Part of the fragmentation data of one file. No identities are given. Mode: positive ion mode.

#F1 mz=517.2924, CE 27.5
- (517.291, 100)
- (347.043, 10)
- (450.744, 8)
- (215.082, 7)
- (227.221, 7)

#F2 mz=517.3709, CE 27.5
- (517.371, 100)
- (93.070, 6)
- (280.054, 5)
- (217.158, 5)
- (164.967, 5)

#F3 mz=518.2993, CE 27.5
- (118.032, 100)
- (145.068, 70)
- (95.016, 55)
- (147.047, 29)
- (114.074, 25)
- (321.173, 17)
- (189.094, 17)
- (77.006, 16)
- (233.120, 16)
- (91.058, 10)
- (191.073, 10)
- (89.060, 9)
- (165.058, 7)
- (144.048, 6)
- (239.094, 6)
- (102.037, 5)
- (117.037, 4)
- (188.073, 4)

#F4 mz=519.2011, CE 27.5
- (137.060, 100)
- (448.149, 19)
- (122.036, 14)
- (365.137, 14)
- (312.243, 11)
- (161.059, 11)
- (187.076, 11)
- (514.084, 10)
- (81.070, 10)
- (107.050, 10)
- (94.041, 10)
- (236.266, 9)
- (140.907, 8)
- (70.066, 7)
- (56.916, 6)

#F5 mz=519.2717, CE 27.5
- (519.276, 100)
- (309.343, 15)
- (313.820, 13)
- (103.897, 13)
- (85.006, 12)
- (127.857, 11)
- (95.000, 10)

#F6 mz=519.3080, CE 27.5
- (519.308, 100)
- (355.260, 21)
- (493.226, 4)
- (62.892, 3)
- (71.078, 2)
- (69.958, 2)

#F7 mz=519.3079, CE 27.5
- (519.309, 100)
- (268.067, 3)
- (95.086, 3)
- (57.071, 2)
- (112.062, 2)
- (84.021, 2)

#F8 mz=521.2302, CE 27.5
- (521.228, 100)
- (318.944, 54)
- (267.103, 51)
- (108.130, 49)
- (77.923, 45)

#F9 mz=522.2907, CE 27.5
- (70.066, 100)
- (490.264, 2)

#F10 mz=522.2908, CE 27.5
- (70.066, 100)

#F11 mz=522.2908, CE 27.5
- (70.066, 100)

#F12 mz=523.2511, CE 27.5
- (523.251, 100)
- (361.198, 5)
- (480.366, 3)
- (516.569, 3)
- (289.167, 3)
- (332.284, 3)
- (393.979, 3)
- (147.045, 3)
- (131.869, 3)

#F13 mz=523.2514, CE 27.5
- (523.251, 100)
- (60.045, 2)
- (120.081, 1)
- (384.236, 1)
- (81.071, 1)

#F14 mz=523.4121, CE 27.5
- (523.412, 100)
- (379.174, 11)
- (324.060, 9)
- (100.041, 7)
- (125.895, 7)
- (57.077, 6)

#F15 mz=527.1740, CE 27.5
- (527.173, 100)
- (131.049, 72)
- (103.054, 18)
- (185.057, 13)
- (70.066, 11)
- (163.076, 9)
- (72.081, 4)
- (129.102, 3)
- (471.450, 3)
- (301.776, 3)
- (240.846, 3)
- (84.081, 3)
- (88.009, 2)

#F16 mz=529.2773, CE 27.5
- (529.277, 100)
- (365.230, 18)
- (264.313, 2)
- (67.055, 2)
- (218.138, 2)
- (64.065, 2)
- (52.031, 1)

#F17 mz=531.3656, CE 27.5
- (531.367, 100)
- (316.662, 7)
- (294.690, 6)
- (121.102, 6)
- (87.045, 6)
- (176.794, 6)

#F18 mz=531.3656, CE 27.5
- (531.370, 100)
- (239.098, 7)
- (87.045, 6)
- (78.088, 5)
- (88.978, 5)

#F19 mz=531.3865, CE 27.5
- (531.386, 100)
- (81.071, 2)
- (75.968, 1)
- (109.978, 1)

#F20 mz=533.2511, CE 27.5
- (533.250, 100)
- (182.929, 4)
- (258.823, 3)
- (106.045, 3)

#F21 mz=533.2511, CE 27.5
- (533.249, 100)
- (229.084, 5)
- (76.522, 4)
- (74.270, 3)

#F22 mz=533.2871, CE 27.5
- (533.286, 100)
- (180.796, 4)
- (90.028, 3)
- (82.012, 3)
- (91.075, 3)

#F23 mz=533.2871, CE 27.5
- (533.286, 100)
- (180.796, 4)
- (90.028, 3)
- (82.012, 3)
- (91.075, 3)

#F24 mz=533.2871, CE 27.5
- (533.283, 100)
- (480.212, 18)
- (511.251, 18)
- (360.206, 17)
- (81.070, 17)
- (324.831, 16)
- (52.049, 15)
- (79.971, 14)
- (90.948, 13)

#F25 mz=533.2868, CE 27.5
- (533.284, 100)
- (425.691, 5)
- (438.403, 4)
- (431.027, 4)
- (65.088, 3)
- (74.033, 3)
- (70.080, 3)

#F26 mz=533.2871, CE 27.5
- (533.285, 100)
- (146.078, 9)
- (285.740, 9)
- (301.282, 9)
- (251.178, 8)

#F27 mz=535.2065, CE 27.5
- (516.211, 100)
- (56.966, 43)
- (475.185, 39)
- (196.028, 35)
- (182.013, 27)
- (173.012, 22)
- (191.023, 19)
- (158.997, 19)
- (177.007, 19)
- (237.055, 18)
- (493.197, 18)
- (336.148, 17)
- (200.022, 17)
- (223.040, 16)
- (214.039, 15)
- (318.137, 15)
- (98.976, 10)
- (155.002, 9)

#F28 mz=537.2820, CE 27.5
- (537.281, 100)
- (424.473, 3)
- (281.002, 3)
- (214.758, 3)
- (86.020, 2)

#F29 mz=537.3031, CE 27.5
- (537.303, 100)
- (225.982, 2)
- (347.998, 2)
- (175.815, 2)
- (195.215, 2)
- (157.138, 2)
- (294.011, 2)
- (60.014, 1)
- (229.281, 1)
- (124.060, 1)

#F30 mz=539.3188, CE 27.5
- (539.319, 100)
- (203.053, 2)
- (177.003, 1)
- (274.198, 1)
- (91.040, 1)
- (50.052, 1)
- (57.071, 1)

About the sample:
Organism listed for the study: Ginkgo biloba
Mass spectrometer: Q Exactive
Data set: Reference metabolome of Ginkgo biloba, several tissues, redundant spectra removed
